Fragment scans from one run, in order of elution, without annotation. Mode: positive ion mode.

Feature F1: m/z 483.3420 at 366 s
mass:
121.1028, 147.1199, 158.0951, 184.0719, 197.1150, 211.1325, 299.2557, 423.1819, 481.3232, 483.3427
Abundance:
3, 4, 3, 8, 5, 7, 21, 4, 5, 100

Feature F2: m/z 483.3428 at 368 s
mass:
98.9847, 155.0097, 173.1275, 184.0717, 255.2125, 299.2595, 301.2607, 378.1008, 423.1768, 483.3419
Abundance:
2, 5, 2, 12, 2, 11, 2, 2, 2, 100

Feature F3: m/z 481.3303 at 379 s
mass:
104.1093, 130.9998, 172.0863, 184.0737, 273.0092, 273.0976, 274.0832, 367.1953, 385.1967, 481.3286
Abundance:
20, 8, 9, 15, 8, 9, 10, 11, 8, 100

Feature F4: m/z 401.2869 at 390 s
mass:
117.9598, 133.9727, 239.2375, 296.2924, 297.2974, 343.1326, 401.2870
Abundance:
1, 3, 1, 26, 4, 1, 100

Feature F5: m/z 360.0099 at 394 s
mass:
252.2630, 254.2832, 264.2699, 265.2510, 265.2740, 270.2795, 282.2784, 283.2804, 300.2975, 342.2977
Abundance:
13, 17, 67, 17, 18, 16, 100, 19, 10, 9

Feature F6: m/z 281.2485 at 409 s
mass:
121.0290, 149.0242, 150.0269, 167.0346, 190.8736, 224.8999
Abundance:
13, 100, 20, 5, 6, 6

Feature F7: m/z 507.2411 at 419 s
mass:
136.9340, 190.9612, 210.9661, 246.9882, 380.2422, 415.1972, 433.2042, 451.2098, 452.2111, 467.3549
Abundance:
17, 33, 13, 12, 10, 18, 20, 100, 19, 19

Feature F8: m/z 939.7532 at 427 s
mass:
339.2213, 357.2314, 358.2343, 375.2425, 376.2430, 639.4868, 640.4910, 641.4941
Abundance:
8, 31, 7, 30, 5, 100, 32, 8

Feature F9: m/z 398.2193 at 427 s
mass:
170.9959, 174.9910, 185.0106, 189.0041, 191.0020, 199.0258, 335.1655, 337.1804, 355.1929, 357.2331
Abundance:
40, 83, 89, 100, 45, 49, 44, 47, 99, 40

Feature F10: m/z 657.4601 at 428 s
mass:
189.0053, 203.0230, 215.0551, 299.1118, 335.1665, 337.1816, 339.1867, 341.1782, 355.1925, 357.1933
Abundance:
20, 17, 20, 33, 16, 41, 24, 14, 100, 23

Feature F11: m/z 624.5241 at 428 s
mass:
477.9888, 540.0059, 622.0289
Abundance:
5, 13, 100

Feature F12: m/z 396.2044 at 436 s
mass:
173.0130, 185.0103, 187.0276, 189.0058, 203.0237, 215.0567, 271.0840, 284.0912, 298.1064, 371.1868
Abundance:
34, 51, 44, 38, 49, 100, 56, 91, 35, 88

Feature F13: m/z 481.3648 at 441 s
mass:
107.0865, 149.1324, 155.0139, 159.1195, 165.0891, 173.1324, 177.1678, 199.1515, 441.3600, 481.3624
Abundance:
6, 7, 6, 6, 8, 6, 10, 6, 6, 100

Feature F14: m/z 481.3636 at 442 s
mass:
125.0037, 135.0808, 147.1171, 155.0078, 161.1290, 201.1632, 205.1199, 247.2018, 261.0676, 481.3624
Abundance:
7, 7, 7, 7, 12, 7, 7, 8, 7, 100

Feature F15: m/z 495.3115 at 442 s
mass:
83.0865, 95.0878, 98.9867, 124.1225, 135.0043, 155.0103, 173.0210, 256.8110, 257.0890, 422.8376
Abundance:
7, 12, 32, 7, 7, 100, 14, 7, 9, 7

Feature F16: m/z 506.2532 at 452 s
mass:
93.0710, 105.0705, 106.0721, 111.0454, 119.0499, 121.0687, 129.0562, 193.0842, 249.1115, 250.1176
Abundance:
4, 100, 10, 9, 23, 6, 4, 4, 48, 6

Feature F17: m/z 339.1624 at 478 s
mass:
140.9825, 154.9946, 170.9959, 172.9911, 174.9885, 176.9863, 185.0107, 189.0060, 199.0261, 337.2020
Abundance:
42, 25, 24, 30, 64, 27, 48, 100, 34, 49

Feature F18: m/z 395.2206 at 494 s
mass:
116.9829, 148.9638, 170.9967, 174.9908, 176.9839, 177.0052, 185.0087, 189.0053, 191.0205, 367.1994
Abundance:
33, 36, 31, 100, 27, 29, 28, 71, 27, 25

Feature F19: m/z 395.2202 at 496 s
mass:
131.0005, 148.9616, 157.0162, 170.9960, 173.0119, 174.9897, 185.0097, 189.0063, 191.0196, 367.2017
Abundance:
31, 36, 19, 31, 30, 100, 21, 62, 23, 21

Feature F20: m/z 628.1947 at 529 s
mass:
223.0643, 224.0644, 225.0442, 285.0087, 299.0602, 300.0588, 303.0213, 355.0716, 356.0694, 359.0303
Abundance:
64, 17, 29, 46, 55, 19, 23, 100, 35, 27

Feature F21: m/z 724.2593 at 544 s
mass:
667.2015, 669.2078, 683.2324, 684.2366, 685.2337, 686.2365
Abundance:
8, 5, 100, 30, 43, 13

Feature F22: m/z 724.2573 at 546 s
mass:
166.1345, 389.2472, 415.1092, 433.1193, 627.4298, 683.2349, 684.2370, 685.2275, 686.2406, 687.2192
Abundance:
4, 4, 5, 5, 4, 100, 29, 37, 11, 7

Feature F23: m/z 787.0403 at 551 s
mass:
113.0726, 117.0888, 175.1352, 313.1970, 371.2465, 505.3325, 621.4263, 737.5013, 785.5270, 787.0416
Abundance:
9, 8, 13, 9, 9, 14, 10, 9, 8, 100

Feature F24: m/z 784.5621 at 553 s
mass:
115.0769, 175.0314, 175.1318, 184.0742, 447.2952, 563.3766, 622.4192, 679.4627, 737.4999, 754.3035
Abundance:
45, 42, 100, 45, 77, 63, 60, 63, 62, 47

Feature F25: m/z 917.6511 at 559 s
mass:
117.0933, 175.1356, 233.1775, 380.2528, 409.2686, 467.3116, 496.3276, 525.3499, 583.3967, 911.6302
Abundance:
100, 75, 81, 53, 53, 53, 61, 74, 51, 59

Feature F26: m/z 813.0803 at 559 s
mass:
117.0936, 175.1328, 233.1737, 389.2527, 447.2915, 505.3415, 563.3788, 564.3812, 621.4051, 679.4677
Abundance:
73, 100, 53, 37, 95, 60, 56, 40, 32, 32

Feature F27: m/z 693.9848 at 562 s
mass:
380.2472, 409.2684, 438.2922, 447.2914, 467.3079, 496.8342, 505.3365, 525.3480, 621.4185, 679.4647
Abundance:
68, 64, 100, 96, 66, 63, 81, 78, 88, 87

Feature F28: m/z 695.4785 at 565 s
mass:
175.1339, 409.2691, 438.2890, 447.2902, 525.3525, 554.3685, 612.9087, 621.4193, 679.4644, 695.4728
Abundance:
32, 26, 24, 61, 30, 38, 24, 45, 48, 100

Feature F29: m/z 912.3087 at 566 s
mass:
117.0902, 157.1249, 175.1339, 233.1756, 291.2200, 447.2955, 563.3788, 679.4561, 737.4903, 795.5435
Abundance:
59, 36, 100, 67, 38, 49, 43, 41, 36, 46

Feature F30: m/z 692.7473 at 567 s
mass:
389.2491, 409.2662, 438.2903, 447.2950, 505.3376, 525.3499, 554.3723, 563.3742, 621.4180, 679.4600
Abundance:
54, 62, 51, 59, 100, 52, 61, 78, 82, 90

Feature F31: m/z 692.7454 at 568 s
mass:
389.2477, 447.2935, 467.3072, 496.3282, 505.3342, 563.3766, 583.3947, 621.4190, 641.4293, 679.4625
Abundance:
97, 99, 98, 69, 100, 80, 85, 72, 75, 71

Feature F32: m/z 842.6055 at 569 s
mass:
117.0921, 175.1312, 331.2107, 389.2512, 447.2963, 505.3368, 563.3767, 621.4153, 679.4592, 795.5331
Abundance:
43, 71, 54, 57, 48, 86, 81, 52, 100, 38

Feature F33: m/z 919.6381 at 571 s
mass:
117.0918, 175.1327, 389.2523, 438.2854, 467.3085, 525.3526, 583.8951, 641.4374, 737.5050, 919.6292
Abundance:
46, 61, 33, 35, 36, 34, 35, 40, 34, 100

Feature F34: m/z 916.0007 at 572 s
mass:
117.0928, 157.1234, 175.1331, 186.1237, 233.1742, 438.2877, 447.2952, 525.3530, 853.5873, 911.6277
Abundance:
96, 60, 100, 48, 100, 55, 57, 54, 52, 61

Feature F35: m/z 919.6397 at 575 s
mass:
175.1308, 233.1736, 447.2908, 467.3110, 525.3480, 554.3707, 612.4125, 612.9141, 795.5443, 919.6398
Abundance:
40, 29, 38, 34, 51, 30, 28, 28, 32, 100

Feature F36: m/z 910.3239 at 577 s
mass:
117.0911, 175.1323, 233.1729, 291.2158, 447.2941, 563.3802, 612.4104, 621.4205, 737.5032, 795.5491
Abundance:
54, 100, 50, 28, 42, 31, 28, 42, 37, 31

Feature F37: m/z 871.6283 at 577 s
mass:
117.0933, 157.1224, 175.1351, 389.2536, 447.2926, 563.3715, 621.4149, 679.4642, 737.5067, 795.5419
Abundance:
84, 48, 74, 59, 100, 91, 63, 95, 56, 47

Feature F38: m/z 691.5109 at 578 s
mass:
233.1749, 389.2498, 438.2866, 447.2946, 505.3383, 525.3499, 563.3723, 583.3939, 621.4202, 679.4614
Abundance:
68, 72, 58, 80, 80, 67, 88, 67, 69, 100

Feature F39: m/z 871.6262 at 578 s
mass:
117.0902, 175.1340, 233.1749, 389.2557, 447.2983, 505.3342, 563.3755, 621.4202, 679.4610, 737.5010
Abundance:
63, 59, 63, 61, 97, 61, 100, 73, 61, 43

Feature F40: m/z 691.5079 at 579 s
mass:
117.0899, 175.1336, 409.2666, 438.2866, 447.2901, 496.3297, 505.3417, 525.3497, 621.4205, 679.4633
Abundance:
62, 92, 77, 87, 77, 93, 60, 75, 68, 100

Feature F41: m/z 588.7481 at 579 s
mass:
255.1617, 284.8170, 389.2451, 438.2950, 447.2915, 505.3297, 506.3325, 558.0129, 558.0494, 563.3741
Abundance:
56, 87, 39, 44, 100, 78, 50, 61, 37, 81

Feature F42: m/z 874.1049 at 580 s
mass:
117.0919, 291.2171, 447.2926, 505.3365, 563.3785, 621.4163, 679.4572, 795.5353, 853.5829, 874.1015
Abundance:
14, 10, 14, 9, 10, 15, 14, 15, 13, 100

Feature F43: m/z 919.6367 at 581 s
mass:
175.1326, 389.2504, 409.2696, 447.2935, 496.3291, 505.3347, 525.3482, 853.5883, 911.6340, 919.6365
Abundance:
41, 39, 38, 29, 31, 31, 44, 36, 38, 100

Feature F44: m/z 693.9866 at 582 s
mass:
389.2506, 438.2874, 447.2929, 467.3062, 496.8315, 505.3328, 525.3514, 612.4125, 621.4205, 679.4593
Abundance:
68, 66, 90, 66, 60, 100, 75, 59, 73, 88

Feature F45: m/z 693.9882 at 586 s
mass:
389.2545, 447.2928, 496.3283, 505.3314, 525.3512, 563.3773, 583.3928, 583.8986, 621.4199, 679.4623
Abundance:
61, 100, 85, 70, 70, 64, 53, 60, 94, 82

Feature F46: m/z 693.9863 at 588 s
mass:
389.2514, 409.2666, 438.2895, 447.2951, 467.3101, 496.3290, 505.3343, 525.3524, 621.4191, 679.4611
Abundance:
93, 60, 55, 83, 62, 58, 100, 55, 65, 84

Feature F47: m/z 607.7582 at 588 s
mass:
117.0944, 331.2115, 371.2413, 389.2565, 409.2615, 438.2908, 447.2957, 505.3373, 545.3737, 563.3826
Abundance:
54, 62, 45, 95, 74, 84, 100, 70, 50, 65

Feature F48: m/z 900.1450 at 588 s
mass:
117.0945, 157.1235, 175.1315, 371.2359, 505.3340, 563.3804, 621.4248, 679.4587, 737.4931, 795.5463
Abundance:
86, 46, 100, 47, 67, 53, 55, 82, 50, 46

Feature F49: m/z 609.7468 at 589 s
mass:
117.0976, 331.2086, 371.2419, 409.2668, 447.2928, 503.3215, 505.3427, 506.3459, 563.3865, 609.7465
Abundance:
7, 9, 8, 6, 23, 6, 9, 14, 7, 100

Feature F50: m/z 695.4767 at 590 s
mass:
389.2555, 447.2923, 496.3278, 505.3378, 525.3480, 525.8541, 583.3940, 621.4174, 679.4599, 695.4765
Abundance:
31, 27, 22, 19, 18, 23, 23, 31, 25, 100

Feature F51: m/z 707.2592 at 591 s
mass:
175.1344, 233.1742, 389.2515, 438.2848, 467.3053, 496.3287, 505.3373, 554.3663, 621.4152, 679.4602
Abundance:
45, 41, 61, 47, 41, 100, 44, 44, 54, 62

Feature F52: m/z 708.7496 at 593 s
mass:
175.1334, 389.2518, 496.3329, 505.3368, 525.3503, 554.3790, 563.3771, 583.3939, 612.4117, 621.4225
Abundance:
70, 73, 86, 100, 59, 58, 81, 71, 57, 57

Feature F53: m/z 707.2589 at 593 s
mass:
175.1323, 233.1763, 409.2668, 438.2851, 447.2930, 467.3066, 505.3367, 563.3812, 621.4244, 679.4553
Abundance:
81, 73, 100, 64, 76, 76, 71, 64, 71, 67

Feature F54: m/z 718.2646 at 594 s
mass:
117.0912, 157.1241, 175.1334, 233.1739, 438.2868, 496.3406, 505.3352, 525.3533, 547.3663, 679.4633
Abundance:
95, 80, 82, 81, 85, 95, 94, 81, 100, 99

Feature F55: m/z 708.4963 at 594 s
mass:
117.0902, 175.1354, 389.2502, 447.2908, 467.3104, 496.3251, 554.3712, 621.4220, 641.4343, 679.4645
Abundance:
75, 66, 100, 84, 88, 80, 75, 63, 72, 77

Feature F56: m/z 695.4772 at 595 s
mass:
233.1747, 389.2524, 438.2864, 447.2944, 467.3103, 505.3384, 563.3724, 583.3965, 679.4689, 695.4739
Abundance:
31, 34, 34, 43, 29, 30, 38, 37, 37, 100

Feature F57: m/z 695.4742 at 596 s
mass:
233.1767, 389.2526, 409.2672, 438.2896, 447.2936, 505.3311, 583.3896, 641.4411, 679.4668, 695.4717
Abundance:
28, 35, 29, 31, 57, 34, 31, 29, 44, 100

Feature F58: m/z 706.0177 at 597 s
mass:
175.1349, 447.2960, 467.3096, 505.3340, 525.3563, 554.3743, 563.3766, 583.3915, 621.4196, 679.4637
Abundance:
57, 100, 68, 74, 83, 82, 69, 61, 75, 80

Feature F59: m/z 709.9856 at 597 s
mass:
438.2917, 447.2928, 496.3272, 505.3350, 525.3541, 554.3759, 583.3975, 612.4156, 679.4683, 709.9869
Abundance:
44, 28, 31, 48, 35, 30, 33, 31, 30, 100

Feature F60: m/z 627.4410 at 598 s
mass:
117.0938, 313.2025, 331.2155, 371.2394, 389.2539, 447.2954, 505.3334, 563.3787, 621.4125, 624.0356
Abundance:
38, 56, 51, 54, 57, 100, 66, 75, 92, 95

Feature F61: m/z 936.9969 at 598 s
mass:
115.0750, 117.0916, 157.1219, 175.1342, 389.2503, 447.2929, 554.3757, 737.5058, 795.5417, 853.5878
Abundance:
100, 76, 65, 62, 60, 78, 62, 69, 83, 75

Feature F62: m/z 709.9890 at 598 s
mass:
389.2531, 467.3142, 496.3324, 525.3501, 525.8508, 563.3772, 612.4118, 621.4200, 679.4614, 709.9843
Abundance:
42, 42, 49, 54, 42, 49, 40, 42, 65, 100

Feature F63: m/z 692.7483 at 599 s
mass:
117.0914, 389.2507, 409.2694, 438.2868, 447.2955, 467.3123, 505.3343, 554.3702, 554.8754, 621.4228
Abundance:
90, 69, 86, 80, 100, 72, 80, 92, 80, 90

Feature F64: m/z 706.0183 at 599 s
mass:
175.1329, 233.1729, 389.2495, 447.2946, 505.3339, 525.3505, 525.8493, 563.3732, 621.4216, 679.4652
Abundance:
48, 50, 63, 93, 100, 59, 44, 73, 44, 61

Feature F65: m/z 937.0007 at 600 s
mass:
117.0926, 175.1324, 233.1774, 389.2502, 438.2881, 447.2923, 496.8381, 505.3339, 563.3719, 853.5810
Abundance:
83, 97, 100, 63, 64, 71, 71, 66, 74, 63

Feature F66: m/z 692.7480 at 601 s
mass:
117.0934, 233.1755, 380.2448, 447.2928, 496.3297, 505.3336, 554.3716, 563.3777, 621.4194, 679.4628
Abundance:
91, 58, 58, 80, 62, 100, 58, 83, 62, 69

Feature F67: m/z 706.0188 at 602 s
mass:
389.2500, 447.2952, 467.3093, 496.3291, 505.3364, 525.3541, 563.3795, 612.4105, 621.4209, 679.4631
Abundance:
76, 99, 62, 59, 62, 100, 67, 59, 81, 98

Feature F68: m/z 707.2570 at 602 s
mass:
389.2496, 447.2969, 467.3091, 496.3329, 505.3344, 525.3503, 554.3703, 563.3771, 621.4171, 679.4614
Abundance:
82, 77, 87, 89, 84, 79, 96, 91, 76, 100

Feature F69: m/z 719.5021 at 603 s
mass:
117.0918, 233.1768, 447.2925, 496.3270, 505.3360, 518.3440, 525.3535, 583.3914, 621.4119, 670.4548
Abundance:
46, 70, 100, 64, 79, 42, 46, 45, 57, 49

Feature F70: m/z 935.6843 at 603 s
mass:
115.0772, 117.0899, 157.1233, 175.1318, 233.1745, 447.2911, 554.3663, 583.3865, 679.4612, 795.5442
Abundance:
55, 70, 53, 93, 100, 82, 53, 52, 58, 65

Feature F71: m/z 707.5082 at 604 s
mass:
438.2914, 447.2927, 467.3098, 496.3280, 525.3523, 554.3716, 563.3769, 612.4171, 621.4191, 679.4612
Abundance:
74, 98, 67, 86, 74, 75, 89, 69, 84, 100

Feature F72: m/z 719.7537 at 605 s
mass:
175.1337, 233.1775, 447.2917, 496.3271, 505.3329, 525.3483, 547.3607, 554.3683, 621.4159, 679.4598
Abundance:
87, 92, 93, 76, 86, 76, 81, 75, 100, 74

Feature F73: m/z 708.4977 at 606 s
mass:
389.2534, 438.2876, 447.2913, 467.3118, 505.3367, 525.3513, 554.3699, 563.3745, 583.3943, 679.4636
Abundance:
91, 77, 100, 93, 77, 96, 92, 69, 89, 96

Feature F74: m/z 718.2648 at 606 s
mass:
175.1340, 233.1745, 433.2802, 438.2844, 447.2898, 505.3360, 525.8522, 547.3609, 612.4131, 679.4626
Abundance:
73, 96, 100, 69, 77, 77, 62, 76, 63, 77

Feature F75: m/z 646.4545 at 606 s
mass:
351.7266, 389.2492, 409.2646, 429.2775, 438.2845, 447.2919, 448.2892, 505.3380, 563.3751, 621.4152
Abundance:
33, 100, 35, 32, 33, 57, 29, 64, 44, 67

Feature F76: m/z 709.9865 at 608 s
mass:
409.2655, 438.2862, 447.2913, 467.3093, 505.3340, 525.3545, 554.3696, 583.3970, 679.4600, 709.9861
Abundance:
36, 42, 46, 35, 38, 33, 34, 36, 37, 100

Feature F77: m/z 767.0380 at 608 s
mass:
175.1326, 233.1758, 447.2932, 448.2965, 505.3375, 563.3803, 612.4145, 621.4230, 679.4613, 737.5039
Abundance:
47, 84, 54, 33, 52, 56, 31, 63, 61, 100

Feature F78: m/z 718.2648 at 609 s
mass:
157.1215, 175.1334, 233.1760, 447.2922, 467.3134, 489.3283, 496.3312, 525.8444, 554.3708, 665.4443
Abundance:
73, 82, 96, 92, 86, 76, 100, 67, 81, 95

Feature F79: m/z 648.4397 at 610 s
mass:
313.1952, 331.2171, 389.2521, 409.2668, 438.7920, 447.2905, 448.2909, 563.3796, 621.4196, 648.4409
Abundance:
23, 14, 34, 21, 13, 15, 19, 17, 19, 100

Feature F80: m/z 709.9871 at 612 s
mass:
438.2891, 447.2950, 467.3083, 496.3327, 525.3484, 554.3749, 563.3755, 583.3923, 679.4583, 709.9874
Abundance:
36, 33, 39, 40, 37, 41, 34, 32, 36, 100

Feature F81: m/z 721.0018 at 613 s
mass:
117.0903, 175.1342, 233.1756, 389.2549, 409.2720, 460.2994, 467.3131, 612.4150, 679.4620, 720.9938
Abundance:
27, 25, 28, 26, 27, 26, 43, 27, 37, 100

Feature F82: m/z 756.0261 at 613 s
mass:
117.0924, 175.1317, 233.1749, 389.2493, 438.7969, 505.3354, 554.3723, 563.3723, 591.3892, 679.4614
Abundance:
81, 100, 94, 87, 57, 73, 56, 71, 79, 71

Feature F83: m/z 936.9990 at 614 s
mass:
117.0932, 175.1335, 233.1748, 409.2700, 467.3112, 496.3309, 525.3495, 621.4179, 679.4619, 911.6329
Abundance:
59, 100, 84, 53, 80, 63, 60, 56, 56, 52

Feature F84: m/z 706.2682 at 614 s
mass:
438.2878, 447.2942, 467.3102, 496.3299, 505.3326, 525.3486, 554.3732, 563.3765, 621.4178, 679.4597
Abundance:
99, 100, 80, 62, 80, 76, 69, 85, 77, 93

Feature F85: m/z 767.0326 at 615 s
mass:
115.0764, 117.0911, 447.2928, 505.3355, 563.3823, 621.4252, 679.4628, 680.4674, 737.5046, 738.5169
Abundance:
41, 44, 49, 49, 50, 75, 100, 41, 44, 43

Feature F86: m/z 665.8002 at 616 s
mass:
175.1366, 233.1736, 389.2470, 438.2893, 447.2874, 505.3391, 563.3864, 621.4189, 622.0366, 661.4515
Abundance:
54, 42, 74, 39, 31, 100, 65, 91, 49, 33

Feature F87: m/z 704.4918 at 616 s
mass:
233.1748, 447.2937, 467.3087, 496.3292, 505.3353, 525.3526, 563.3757, 583.3937, 621.4213, 679.4641
Abundance:
64, 100, 58, 56, 79, 57, 81, 69, 57, 87

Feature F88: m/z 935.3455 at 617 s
mass:
117.0920, 175.1330, 233.1759, 496.3338, 505.3347, 563.3795, 737.5001, 795.5478, 853.5862, 911.6364
Abundance:
73, 100, 79, 75, 52, 51, 62, 64, 52, 54

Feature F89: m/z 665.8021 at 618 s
mass:
117.0911, 389.2504, 409.2643, 438.2864, 447.2964, 505.3407, 506.3249, 563.3771, 564.3784, 621.4178
Abundance:
35, 48, 39, 39, 100, 60, 32, 75, 39, 71

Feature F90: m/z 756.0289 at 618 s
mass:
115.0772, 117.0925, 175.1329, 233.1762, 389.2531, 438.2923, 505.3329, 525.3569, 679.4616, 753.4860
Abundance:
67, 75, 83, 83, 89, 100, 63, 82, 80, 63

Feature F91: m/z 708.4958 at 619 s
mass:
438.2884, 447.2942, 467.3080, 496.3305, 505.3352, 525.3502, 554.3723, 563.3785, 583.3940, 612.4123
Abundance:
75, 100, 95, 77, 79, 95, 72, 80, 79, 74

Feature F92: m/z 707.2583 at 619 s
mass:
389.2522, 438.2879, 447.2943, 467.3093, 496.3319, 505.3369, 525.3515, 554.3717, 621.4196, 679.4626
Abundance:
77, 84, 100, 95, 85, 85, 86, 79, 79, 90

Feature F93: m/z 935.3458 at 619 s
mass:
117.0912, 175.1329, 233.1745, 389.2502, 409.2674, 467.3057, 505.3345, 612.4146, 737.5012, 912.6318
Abundance:
61, 100, 59, 48, 47, 52, 62, 47, 49, 48

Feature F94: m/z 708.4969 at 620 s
mass:
389.2516, 447.2948, 467.3074, 496.3320, 505.3338, 525.3524, 554.3719, 612.4138, 621.4173, 679.4619
Abundance:
78, 100, 94, 91, 98, 91, 98, 88, 73, 85

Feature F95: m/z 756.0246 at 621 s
mass:
175.1344, 233.1759, 447.2946, 504.3266, 505.3338, 583.3893, 621.4081, 637.4150, 641.4309, 753.5024
Abundance:
87, 85, 82, 100, 93, 78, 76, 80, 80, 82

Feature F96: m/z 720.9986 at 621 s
mass:
409.2668, 445.2814, 447.2940, 467.3078, 496.3327, 503.3187, 525.3475, 612.4123, 621.4200, 720.9932
Abundance:
56, 34, 37, 41, 45, 31, 46, 34, 47, 100

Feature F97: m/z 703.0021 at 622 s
mass:
117.0922, 157.1227, 175.1342, 233.1783, 389.2515, 447.2925, 505.3385, 563.3795, 621.4174, 679.4643
Abundance:
67, 44, 82, 63, 73, 100, 99, 75, 69, 70

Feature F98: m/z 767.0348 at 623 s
mass:
117.0920, 175.1324, 233.1752, 447.2945, 467.3121, 505.3341, 563.3768, 621.4154, 679.4586, 737.4980
Abundance:
73, 80, 56, 58, 53, 100, 80, 97, 74, 87

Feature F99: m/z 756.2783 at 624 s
mass:
117.0930, 175.1347, 233.1763, 438.2939, 525.3449, 591.3900, 641.4314, 679.4571, 695.4609, 737.5028
Abundance:
89, 100, 60, 59, 81, 63, 66, 99, 81, 97

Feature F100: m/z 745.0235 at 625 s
mass:
117.0918, 175.1340, 409.2641, 467.3109, 493.3300, 496.3338, 569.3765, 627.4294, 709.4633, 737.4993
Abundance:
55, 100, 56, 56, 56, 64, 91, 45, 48, 50

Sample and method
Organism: Mus musculus
Mass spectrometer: impact
Health: healthy
Extract: methanol-water (1:1)
Method: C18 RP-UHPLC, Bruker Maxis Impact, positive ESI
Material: caecum tissue
Study: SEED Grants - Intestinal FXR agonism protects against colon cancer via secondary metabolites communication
